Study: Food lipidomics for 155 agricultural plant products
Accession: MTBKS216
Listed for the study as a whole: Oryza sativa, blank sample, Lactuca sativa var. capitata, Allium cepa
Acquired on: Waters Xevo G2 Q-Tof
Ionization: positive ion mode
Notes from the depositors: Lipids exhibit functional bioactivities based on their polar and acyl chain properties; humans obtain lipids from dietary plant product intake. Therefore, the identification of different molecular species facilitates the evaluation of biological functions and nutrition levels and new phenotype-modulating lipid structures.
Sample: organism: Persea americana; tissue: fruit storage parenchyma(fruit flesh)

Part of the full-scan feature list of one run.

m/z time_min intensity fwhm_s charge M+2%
908.883 10.52 5.0e2 6 - -
428.378 10.52 4.6e2 4 - -
519.294 10.52 3.2e2 3 - -
939.831 10.53 1.8e3 6 1 -
188.953 10.53 1.1e3 5 - -
901.800 10.53 6.2e2 4 - -
948.910 10.53 5.4e2 6 - -
955.798 10.53 4.0e2 8 - -
990.908 10.53 3.9e2 5 - -
904.810 10.53 3.3e2 6 - -
967.837 10.55 8.1e2 7 - -
400.341 10.55 4.7e2 4 - -
892.837 10.55 4.4e2 6 - -
371.105 10.55 4.1e2 10 - -
1018.948 10.55 3.3e2 7 - -
190.956 10.56 1.2e3 7 - -
877.784 10.56 6.9e2 6 - -
116.105 10.56 5.5e2 4 - -
977.941 10.56 4.8e2 5 - -
226.181 10.56 4.4e2 9 - -
1017.925 10.56 4.4e2 6 - -
1050.944 10.56 3.7e2 5 - -
950.851 10.56 3.4e2 6 - -
966.859 10.57 2.0e3 5 - -
1003.951 10.57 9.9e2 5 - -
872.774 10.57 4.0e2 9 - -
966.848 10.58 2.6e3 9 1 -
902.822 10.58 7.6e2 4 - -
964.898 10.58 5.8e2 7 - -
1040.938 10.58 4.2e2 5 1 -
1077.976 10.58 4.1e2 8 - -
1031.933 10.59 7.0e2 4 - -
1016.918 10.59 5.5e2 6 - -
1076.959 10.59 3.7e2 10 - -
103.116 10.59 3.5e2 5 - -
998.907 10.60 3.7e3 6 1 -
981.823 10.60 1.4e3 5 1 -
427.374 10.60 1.0e3 4 - -
850.789 10.60 1.0e3 3 - -
103.113 10.60 8.0e2 38 - -
519.292 10.60 5.5e2 4 - -
893.832 10.60 3.2e2 3 - -
118.083 10.61 4.8e2 7 - -
229.200 10.61 4.7e2 6 - -
413.265 10.61 4.4e2 2 - -
963.900 10.62 2.2e3 8 - -
875.793 10.62 9.5e2 3 - -
900.786 10.62 6.3e2 6 - -
116.109 10.62 5.6e2 3 - -
399.344 10.64 2.1e3 30 1 -
392.294 10.64 8.4e2 6 - -
449.345 10.64 5.7e2 7 - -
124.075 10.64 5.3e2 6 - -
444.406 10.64 3.7e2 11 - -
974.924 10.64 6.8e2 7 - -
1004.918 10.64 5.2e2 4 - -
450.333 10.65 6.9e2 5 - -
1146.032 10.65 4.4e2 8 - -
1109.967 10.65 3.8e2 4 - -
1110.954 10.65 3.3e2 5 - -
1105.001 10.67 4.2e3 4 1 -
820.731 10.67 6.9e2 5 - -
251.188 10.67 3.6e2 8 - -
190.958 10.68 1.1e3 5 - -
1147.041 10.68 6.2e2 6 - -
923.881 10.68 4.8e2 6 - -
1135.961 10.68 4.1e2 4 - -
135.102 10.68 3.3e2 7 - -
991.862 10.69 2.6e3 6 - -
872.762 10.69 7.9e2 4 - -
846.754 10.69 7.0e2 21 - -
1007.825 10.69 6.4e2 8 - -
338.340 10.69 3.3e2 9 - -
1028.944 10.70 3.2e3 4 1 -
171.133 10.70 6.9e2 2 - -
878.796 10.70 3.8e2 8 - -
244.194 10.70 3.2e2 5 - -
1027.934 10.71 2.8e3 4 - -
1000.928 10.71 9.1e2 4 - -
1173.068 10.71 8.7e2 5 1 -
1172.031 10.71 6.8e2 5 - -
142.122 10.71 5.8e2 4 - -
142.939 10.71 5.4e2 2 - -
922.879 10.71 4.6e2 11 - -
992.872 10.72 2.3e3 6 1 -
902.803 10.72 1.1e3 7 - -
1135.985 10.72 6.8e2 8 1 -
1008.837 10.72 4.3e2 7 1 -
848.761 10.73 1.4e3 16 - -
1015.945 10.73 5.5e2 3 - -
1056.950 10.73 4.0e2 4 1 -
851.807 10.73 3.2e2 5 - -
427.375 10.74 1.4e3 8 1 -
421.315 10.74 5.1e2 3 - -
195.128 10.74 3.1e2 5 - -
392.286 10.75 1.7e3 26 - -
1159.010 10.75 9.3e2 6 - -
116.107 10.75 5.8e2 4 - -
917.834 10.75 4.0e2 4 - -
384.346 10.75 3.1e2 4 - -
